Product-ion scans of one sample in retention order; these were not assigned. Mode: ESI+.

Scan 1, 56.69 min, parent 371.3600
strong (>30%): 259.1314 328.9835 353.2762 355.1307
medium (5-30%): 129.0463 147.0888 195.0457 241.1157 295.0819 299.2785 311.0197 315.2056 329.9446 354.2312

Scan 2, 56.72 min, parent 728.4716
strong (>30%): 184.0752
medium (5-30%): 339.2928 728.4619
weak (<5%): 108.0058 125.0777 271.0236 351.9165 358.2345 377.0989 455.8660 460.9849 492.5883

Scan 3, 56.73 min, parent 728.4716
strong (>30%): 184.0702 390.2795 587.6196 693.6364 710.5729 711.6204
medium (5-30%): 339.3038 364.3250 369.2646 392.3554 565.6218 651.5049 665.6786 672.5059

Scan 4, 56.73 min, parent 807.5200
strong (>30%): 370.1783 807.5201
medium (5-30%): 152.0085 219.1769 241.1594 371.1815 588.3484 589.3513
weak (<5%): 184.0757 220.1804 242.1626 382.1786

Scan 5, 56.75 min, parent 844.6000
strong (>30%): 184.0756 219.1766 408.2168 514.2607 570.3235 676.3663 732.4291 788.4940
medium (5-30%): 223.1361 279.1985 352.1536 380.1868 620.3036 626.3890

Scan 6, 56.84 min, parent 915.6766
strong (>30%): 469.4453
medium (5-30%): 521.3652 545.4825 790.3732 817.6198 842.7458 855.6661 859.7028 869.8147 880.7656 883.6335 897.8368
weak (<5%): 721.5481 857.4437

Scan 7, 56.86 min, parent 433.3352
strong (>30%): 85.1111 127.0829 141.1021 149.0106 275.0721 289.1701 320.9773 377.1108 415.4284
medium (5-30%): 99.1068 293.1059 307.2172 323.0250 416.3884

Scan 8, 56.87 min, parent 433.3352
strong (>30%): 85.1057 127.0869 141.1060 149.0144 275.0949 289.0957 320.9901 377.2414 415.4828
medium (5-30%): 293.2647 307.1641 322.9835 397.4792 416.3273

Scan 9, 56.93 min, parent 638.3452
strong (>30%): 337.0269 393.0905 394.0938 526.1882 582.2516
medium (5-30%): 147.1182 148.1217 239.0504 338.0309 354.1949 469.1248 470.1255 525.1866 581.2472

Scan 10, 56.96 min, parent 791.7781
strong (>30%): 573.5813 650.6328
medium (5-30%): 183.9974 354.3675 532.1151 602.4082 606.7797 612.4677 635.5664 649.6163 656.5408 694.7041 773.8619 774.7031

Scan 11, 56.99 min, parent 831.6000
strong (>30%): 219.1922 220.0968 221.2378 612.4293 613.4814 771.5929
medium (5-30%): 385.3340 394.2096 395.1676 607.3969 772.6609 775.5894 786.6727 814.0702

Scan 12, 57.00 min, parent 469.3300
strong (>30%): 329.1712 397.4396 451.4013
medium (5-30%): 379.4413 413.1289 452.4538
weak (<5%): 325.2576 378.4390 395.3904 437.3847

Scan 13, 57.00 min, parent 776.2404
strong (>30%): 184.0753
medium (5-30%): 116.9955 126.8486 185.0782 219.1765 282.0625 339.1608 355.0740 372.3557 541.0685 610.7276 614.5571

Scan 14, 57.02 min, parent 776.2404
strong (>30%): 281.0186 371.1454 390.3463 429.1117 445.1298 503.1554 741.1969
medium (5-30%): 355.0756 387.3531 519.2642 635.6268 739.9409 757.8108 758.6803

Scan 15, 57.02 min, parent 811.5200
strong (>30%): 184.0754
medium (5-30%): 185.0789 811.5255
weak (<5%): 125.0005

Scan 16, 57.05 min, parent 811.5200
strong (>30%): 184.0317
medium (5-30%): 185.0065 370.2477 537.6691 538.7042 552.5645 590.2771 591.4968 592.4535 776.5912 793.5485 794.6265
weak (<5%): 670.6079 782.0751

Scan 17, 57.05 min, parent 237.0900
strong (>30%): 116.9693 195.0383
medium (5-30%): 134.9800
weak (<5%): 152.9908 159.0166

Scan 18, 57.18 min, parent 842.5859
strong (>30%): 787.4813 806.6652 807.7245 823.6942 824.5549 825.6921
medium (5-30%): 184.0514 553.4819 589.4016 652.5673 701.9620 782.7251 786.6115 797.9965

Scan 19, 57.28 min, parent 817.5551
strong (>30%): 219.1764
medium (5-30%): 163.1133 179.1084 184.0753 217.1608
weak (<5%): 107.0503 161.0972 185.0788 203.1436 308.1280

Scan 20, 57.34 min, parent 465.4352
strong (>30%): 375.4362 393.4491
medium (5-30%): 411.4290 447.4922
weak (<5%): 111.1291 253.2255 267.2458 281.2912 283.2939 295.3092 297.2868 357.3894 391.3983 392.8105

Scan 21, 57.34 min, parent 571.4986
strong (>30%): 459.1714
medium (5-30%): 403.1073 458.1766 515.2343
weak (<5%): 106.9325 109.1026 112.0876 272.9560 290.2511 339.1963 386.0168 402.1121 404.4020 530.0891

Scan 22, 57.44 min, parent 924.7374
strong (>30%): 369.7281 706.6263 866.5989 892.6177 906.6660 907.7899
medium (5-30%): 344.2391 492.4634 513.5169 651.7109 781.5708 806.1711 808.7245 868.4963

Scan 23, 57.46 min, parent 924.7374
strong (>30%): 706.6476 906.7607 907.7941
medium (5-30%): 567.1915 625.6283 656.4117 679.8635 704.5979 728.9822 764.4003 868.9155 869.8000 889.2836 889.9801

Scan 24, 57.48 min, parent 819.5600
strong (>30%): 184.0752 219.1765 220.1798
medium (5-30%): 179.1082 180.1120 185.0788 221.1820
weak (<5%): 163.1136 335.8096 394.3478 408.2376 421.6916 513.6216 610.1528

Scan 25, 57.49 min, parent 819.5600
strong (>30%): 219.1124 220.1218 690.4327 745.6340 746.4862
medium (5-30%): 184.0730 221.1199 577.3246 578.2752 633.4380 634.3882 688.8762 689.5897 744.7654

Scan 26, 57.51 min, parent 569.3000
strong (>30%): 457.1744 513.2377
medium (5-30%): 401.1108
weak (<5%): 569.3003

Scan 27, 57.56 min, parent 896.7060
strong (>30%): 621.3396 678.4772 690.6959 840.5878 860.6309 878.7853 879.7830
medium (5-30%): 311.2458 433.4611 460.4754 509.5289 510.6044 693.6556 782.1014

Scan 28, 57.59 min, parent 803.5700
strong (>30%): 219.1765 220.1799
medium (5-30%): 167.8773 184.0738 221.1829
weak (<5%): 208.7688 210.1181 259.8676 263.8281 366.2283 467.7431 527.0607 664.8347 774.6897

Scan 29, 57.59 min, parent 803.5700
strong (>30%): 219.1557 220.1440 786.6047
medium (5-30%): 203.1825 221.2198 730.3876 785.5504
weak (<5%): 204.1903 504.0785 505.1703 561.0317 562.3932 674.4569 729.2449

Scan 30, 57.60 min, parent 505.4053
strong (>30%): 487.4596 488.3409
medium (5-30%): 235.1763 240.2318 241.2471 253.1698 393.4443 433.3199 450.1459 469.5658 477.5304 489.3351
weak (<5%): 223.1273 449.4359

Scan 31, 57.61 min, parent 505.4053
strong (>30%): 487.6667 488.4115
medium (5-30%): 235.1679 240.2170 241.2461 433.4839 474.4170 486.7790
weak (<5%): 311.3846 369.2528 445.6772 450.2801 451.3938 489.2173

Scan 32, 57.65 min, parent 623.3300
strong (>30%): 623.3231
medium (5-30%): 117.0111 417.1623 433.1584 434.1617 435.1647
weak (<5%): 147.1184 148.1207 189.1647 244.9996 353.1929 361.1006 377.0936 378.0970

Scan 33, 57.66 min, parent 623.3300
strong (>30%): 417.1696
medium (5-30%): 361.1258 434.1858 511.1946 566.3440 567.2894
weak (<5%): 272.1842 336.1788 387.1651 418.0231 433.1837 435.1443 510.2625 605.5474

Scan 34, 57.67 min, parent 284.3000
strong (>30%): 266.2411 267.2775
medium (5-30%): 228.2582 248.2679
weak (<5%): 109.1441 125.1653 128.0817 144.1553 156.1317 158.1353 165.2159 200.2531 227.1227 256.2758

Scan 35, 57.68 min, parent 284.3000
strong (>30%): 249.2952 266.3179 267.2650
medium (5-30%): 248.2520
weak (<5%): 114.1510 128.0076 141.1598 142.1724 143.1288 166.1754 178.1501 185.1822 186.1631 200.2358

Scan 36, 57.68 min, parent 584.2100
strong (>30%): 237.0817 238.0822 239.0784
medium (5-30%): 311.1016 313.0990
weak (<5%): 134.0012 187.0844 207.8608 207.9901 234.8680 297.8787 312.1011 350.1777 362.1288

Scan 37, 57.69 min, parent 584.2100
strong (>30%): 535.2290
medium (5-30%): 237.0821 238.0719 239.0573 534.6021
weak (<5%): 219.2603 220.1537 313.1297 372.1403 373.1149 533.5753 539.6147 566.6516 567.5367

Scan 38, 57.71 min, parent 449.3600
strong (>30%): 141.1055 142.0781 289.1076 290.1590 291.1448 431.4127
medium (5-30%): 143.1260 148.9839 307.0615 308.2001 309.1483 377.3830 413.4590 430.4526

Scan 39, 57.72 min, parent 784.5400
strong (>30%): 183.9925
medium (5-30%): 599.5245 643.6848 728.6378 749.7428 752.4032 766.4655 767.5100
weak (<5%): 185.0590 219.1199 436.3931 565.4358 566.4672 769.5406

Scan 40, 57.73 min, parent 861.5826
strong (>30%): 184.0753 219.1765
medium (5-30%): 97.0659 107.0503 135.0819 163.1133 191.1447 205.1608 314.3085 315.3119 334.1794 552.3494 770.5175
weak (<5%): 185.0782

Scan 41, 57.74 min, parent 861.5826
strong (>30%): 552.4067 620.3599 676.3571 770.5701
medium (5-30%): 219.1505 704.3772 788.5077 798.4825 843.8478 844.6530
weak (<5%): 574.2416 580.3801 619.6426 826.6721

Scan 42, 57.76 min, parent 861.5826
strong (>30%): 552.3751 620.2710 676.2705 770.5367
medium (5-30%): 219.1233 788.4075 798.5189 844.5890
weak (<5%): 580.3256 648.3650 704.2562 771.3403 826.5458 843.7068

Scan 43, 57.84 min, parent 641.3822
strong (>30%): 267.2198 623.6106 624.3812
medium (5-30%): 195.0208 227.1998 283.2910 339.9736 480.4887 508.5195 536.5493 564.4502 577.7561 585.3198 622.5910

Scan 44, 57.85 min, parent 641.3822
strong (>30%): 267.2253 624.1594
medium (5-30%): 195.0097 227.1662 311.1939 339.9889 435.2641 508.5875 585.3193 612.4237 623.0419
weak (<5%): 225.0933 448.3199 480.5347

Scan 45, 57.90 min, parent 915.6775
strong (>30%): 369.2910 387.3611 469.4402 529.4791 639.4821 709.5443 859.5035
medium (5-30%): 331.2983 433.3340 473.4999 708.8608 857.5664 881.0704 897.6805

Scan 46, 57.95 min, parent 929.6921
strong (>30%): 469.5096 483.5153 735.6034 827.5500 873.6395 911.8832
medium (5-30%): 371.1008 499.2145 621.3241 635.9091 639.2035 723.6646 785.5094 894.5996

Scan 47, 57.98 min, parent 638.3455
strong (>30%): 582.2518
medium (5-30%): 393.0913 394.0943 525.1868 526.1891 581.2494
weak (<5%): 212.9133 253.0983 337.0280 363.0688 408.7520 430.2055 431.2135 583.1879

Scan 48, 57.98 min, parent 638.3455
strong (>30%): 582.3087 621.3531
medium (5-30%): 581.2785
weak (<5%): 395.3813 430.2494 431.2848 525.3091 526.2490 565.5789 583.2296 619.7041 622.3026

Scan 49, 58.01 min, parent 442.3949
strong (>30%): 387.1186
medium (5-30%): 311.0863
weak (<5%): 95.0864 121.1029 123.1180 133.1023 161.1345 163.1487 293.0773 335.2962 367.1497 371.3176 386.2723 425.3651

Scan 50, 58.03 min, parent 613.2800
strong (>30%): 556.3632 557.3666 596.2918
medium (5-30%): 239.2052 339.9863 500.3491 501.3672 555.4374 595.6747
weak (<5%): 311.3441 312.2840 499.3264 558.3541 594.2921

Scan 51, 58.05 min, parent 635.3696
strong (>30%): 429.2500
medium (5-30%): 161.0439 225.0674 243.0975 253.0815 281.1901 337.2106 365.2515 579.3744 617.5570
weak (<5%): 187.0409 309.1679 430.1944 616.6165

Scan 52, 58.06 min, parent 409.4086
strong (>30%): 355.3953 373.4308 391.4253
medium (5-30%): 95.0905 97.1008 109.1002 111.1219 123.0834 125.0923 137.0929 149.0905 151.1057 337.3522
weak (<5%): 317.3615

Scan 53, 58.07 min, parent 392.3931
strong (>30%): 128.0807
medium (5-30%): 357.2778 375.3468 392.3945
weak (<5%): 130.1631 226.2500 240.2709 247.2352 254.2395 265.2415 280.2898 294.3451 308.3195 374.3653

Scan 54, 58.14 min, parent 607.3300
strong (>30%): 280.1208 607.3280
medium (5-30%): 223.0540 279.1173 281.1232 298.1314
weak (<5%): 224.0578 242.0676 297.1282 299.1345 336.1837 344.0923 495.2028 551.2685

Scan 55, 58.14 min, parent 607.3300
strong (>30%): 241.0249 279.0701 280.0628 297.0801 298.0881 335.1566 336.1454 494.2144 495.2081 550.3051 551.3002
medium (5-30%): 242.0357 281.0725 337.1385

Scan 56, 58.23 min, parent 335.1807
strong (>30%): 243.1651 271.1944 279.0705
medium (5-30%): 204.9953 213.1432 215.1342 223.0083 277.1320 281.1633
weak (<5%): 159.1122 193.1167 253.2061 269.2582 305.1693

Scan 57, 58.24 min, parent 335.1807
strong (>30%): 243.1661 271.2349 279.1241
medium (5-30%): 205.0719 213.1748 215.1988 223.0263 277.1218 281.1134 317.3302
weak (<5%): 197.2035 249.1097 279.8487 305.2509

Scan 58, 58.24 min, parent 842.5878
strong (>30%): 184.0753
medium (5-30%): 259.1727 311.2945 787.3339
weak (<5%): 95.0876 125.0013 185.0778 261.9115 299.6961 314.3145 324.1581 376.2791 438.2630 571.2436

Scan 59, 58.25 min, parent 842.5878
strong (>30%): 787.4292 807.7234 824.5172 825.5992
medium (5-30%): 184.0653 560.3408 561.4763 635.5532 657.7209 782.5243 783.6018 786.5143 810.4723 823.7180

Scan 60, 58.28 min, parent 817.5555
strong (>30%): 219.1765
medium (5-30%): 163.1133 184.0755 336.1955
weak (<5%): 107.0506 178.1257 179.1085 203.1452 217.1584 235.1715 310.7993 346.1778 364.1904 470.2330

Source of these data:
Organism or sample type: Mus musculus
MS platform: LTQ Orbitrap Velos
Preparation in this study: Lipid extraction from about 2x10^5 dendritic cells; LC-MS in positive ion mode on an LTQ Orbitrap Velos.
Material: dendritic cells
Method: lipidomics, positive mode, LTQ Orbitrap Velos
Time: 4 h
Treatment: mock inoculum
Dataset: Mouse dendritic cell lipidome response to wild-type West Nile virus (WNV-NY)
